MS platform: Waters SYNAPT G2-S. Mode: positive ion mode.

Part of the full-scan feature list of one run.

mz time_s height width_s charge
181.157 1725 3.8e2 7 -
254.211 1727 8.7e2 17 -
473.185 1727 8.5e2 23 -
321.168 1727 7.5e2 22 -
475.195 1727 5.6e2 9 -
211.133 1727 4.6e2 19 -
325.217 1727 4.6e2 13 -
579.310 1727 4.2e2 7 -
279.196 1728 8.3e2 18 -
409.219 1728 7.2e2 35 -
314.268 1728 6.5e2 28 -
270.963 1728 5.4e2 15 -
134.118 1728 5.4e2 23 -
155.143 1728 5.0e2 9 -
269.172 1728 4.3e2 12 -
121.065 1728 3.9e2 12 -
113.060 1730 1.1e3 52 -
349.197 1730 1.1e3 19 -
279.193 1730 9.6e2 60 -
423.168 1730 8.5e2 8 -
427.230 1730 5.4e2 13 -
297.166 1730 5.3e2 16 -
194.119 1730 5.2e2 18 -
425.214 1730 5.0e2 14 -
215.143 1730 4.6e2 22 -
369.190 1730 4.5e2 11 -
261.147 1730 4.1e2 7 -
296.225 1730 4.1e2 11 -
157.101 1730 3.8e2 17 -
299.184 1730 3.5e2 11 -
369.226 1731 1.1e3 9 -
461.215 1731 9.8e2 15 -
109.065 1731 9.3e2 55 -
253.180 1731 8.6e2 21 -
219.174 1731 8.4e2 15 -
184.170 1731 7.8e2 8 -
173.096 1731 7.2e2 43 -
458.265 1731 6.7e2 14 -
355.210 1731 6.4e2 21 -
185.154 1731 6.3e2 11 -
357.274 1731 5.9e2 9 -
289.178 1731 5.8e2 33 -
207.174 1731 5.4e2 8 -
159.081 1731 5.1e2 22 -
459.602 1731 4.8e2 13 -
327.112 1731 4.6e2 14 -
490.219 1731 3.7e2 14 -
233.189 1731 3.5e2 12 -
161.060 1733 1.1e3 21 -
173.133 1733 1.0e3 55 -
179.107 1733 1.0e3 34 -
181.122 1733 8.6e2 9 -
277.141 1733 8.6e2 8 -
367.210 1733 8.2e2 32 -
541.169 1733 8.0e2 17 -
263.200 1733 8.0e2 25 -
483.198 1733 7.7e2 16 -
411.235 1733 6.7e2 26 -
281.210 1733 6.1e2 11 -
185.133 1733 6.0e2 45 -
470.239 1733 5.0e2 12 -
229.068 1733 4.9e2 8 -
272.258 1733 4.3e2 10 -
457.187 1733 4.2e2 19 -
455.185 1733 4.0e2 10 -
295.188 1734 1.1e3 27 -
111.081 1734 8.6e2 44 -
438.247 1734 7.9e2 11 -
333.204 1734 7.4e2 28 -
393.224 1734 6.1e2 34 -
217.123 1734 6.0e2 52 -
229.142 1734 5.8e2 26 -
147.080 1734 4.2e2 10 -
505.313 1735 9.3e2 9 -
217.105 1735 8.1e2 41 -
443.209 1735 7.5e2 14 -
239.127 1735 5.5e2 25 -
259.204 1735 5.1e2 43 -
281.174 1736 1.0e3 38 -
97.065 1736 8.8e2 34 -
201.164 1736 6.3e2 18 -
381.224 1736 6.0e2 48 -
307.083 1736 4.0e2 24 -
197.133 1736 3.5e2 14 -
309.167 1739 9.8e2 31 -
352.246 1739 9.5e2 15 -
383.240 1739 9.3e2 43 -
247.169 1739 8.8e2 57 -
309.100 1739 8.7e2 19 -
305.173 1739 8.6e2 21 -
241.180 1739 7.4e2 20 -
95.050 1739 6.2e2 44 -
189.128 1739 6.2e2 66 -
177.091 1739 5.8e2 44 -
231.138 1739 5.4e2 38 -
171.149 1739 5.2e2 16 -
325.160 1739 4.5e2 10 -
399.252 1739 3.5e2 11 -
177.127 1741 1.2e3 49 -
247.131 1741 9.3e2 7 -
437.183 1741 9.0e2 11 -
323.220 1741 7.8e2 68 -
217.158 1741 7.5e2 33 -
341.192 1741 7.3e2 22 -
408.236 1741 7.0e2 11 -
399.239 1741 6.9e2 17 -
117.071 1741 6.0e2 31 -
195.101 1741 5.9e2 42 -
467.261 1741 4.7e2 11 -
221.117 1741 4.5e2 15 -
127.075 1741 4.3e2 21 -
157.086 1741 3.9e2 23 -
283.189 1742 1.0e3 11 -
141.091 1742 8.8e2 36 -
379.208 1742 6.6e2 37 -
137.133 1742 5.7e2 44 -
391.210 1742 5.5e2 10 -
451.265 1742 4.8e2 34 -
187.112 1742 3.7e2 19 -
131.086 1744 8.9e2 52 -
119.050 1744 8.6e2 10 -
69.034 1744 8.2e2 9 -
207.102 1744 8.1e2 9 -
622.332 1744 7.2e2 23 -
331.189 1744 6.8e2 13 -
157.101 1744 5.8e2 44 -
121.065 1744 5.0e2 10 -
383.206 1744 4.0e2 29 -
151.148 1746 1.1e3 29 -
264.195 1746 9.3e2 18 -
292.226 1746 8.0e2 15 -
578.310 1746 8.0e2 23 -
197.153 1746 8.0e2 23 -
275.199 1746 7.8e2 58 -
165.128 1746 7.4e2 58 -
183.080 1746 6.9e2 12 -
319.189 1746 6.4e2 15 -
310.238 1746 3.8e2 14 -
325.199 1748 9.7e2 20 -
327.177 1748 9.2e2 14 -
139.076 1748 9.2e2 50 -
281.208 1748 9.0e2 27 -
235.132 1748 8.9e2 29 -
425.157 1748 6.9e2 12 -
213.184 1748 6.2e2 28 -
273.184 1748 6.1e2 23 -
199.148 1748 4.8e2 65 -
228.232 1750 1.1e3 6 -
311.183 1750 1.1e3 42 -
266.211 1750 1.1e3 10 -
315.264 1750 9.3e2 8 -
263.163 1750 7.6e2 67 -
321.204 1750 7.5e2 31 -
111.044 1750 5.4e2 41 -
415.245 1750 3.5e2 10 -
253.179 1753 1.1e3 34 -
339.250 1753 8.8e2 21 -
201.163 1753 8.1e2 37 -
153.128 1753 7.5e2 60 -
227.127 1753 6.4e2 42 -
311.220 1753 6.1e2 14 -
445.260 1753 4.6e2 23 -
183.117 1753 4.2e2 23 -
205.159 1754 1.0e3 14 -
355.209 1754 9.7e2 14 -
179.143 1754 9.2e2 38 -
137.060 1754 8.8e2 23 -
236.170 1754 8.0e2 14 -
129.071 1754 6.5e2 51 -
327.233 1754 6.1e2 64 -
299.164 1754 6.0e2 29 -
128.063 1754 6.0e2 61 -
770.556 1754 5.9e2 20 -
315.193 1754 5.8e2 19 -
498.617 1754 5.3e2 17 -
251.046 1754 5.1e2 35 -
203.143 1756 1.0e3 28 -
175.112 1756 9.8e2 49 -
371.239 1756 9.7e2 18 -
265.215 1756 8.2e2 21 -
317.173 1756 8.1e2 12 -
221.153 1756 7.7e2 44 -
576.335 1756 7.6e2 10 -
490.205 1756 6.4e2 37 -
309.276 1756 5.2e2 16 -
169.159 1756 5.0e2 25 -
313.199 1756 4.3e2 17 -
317.212 1756 3.7e2 23 -
270.279 1758 9.9e2 16 -
199.169 1758 9.8e2 15 -
498.159 1758 9.4e2 23 -
469.164 1758 8.2e2 27 -
307.225 1758 7.9e2 67 -
339.214 1758 7.7e2 23 -
534.644 1758 7.5e2 17 -
167.106 1758 7.1e2 50 -
238.145 1758 6.8e2 15 -
325.218 1758 4.6e2 21 -
67.055 1758 4.3e2 33 -
107.049 1760 1.1e3 15 -
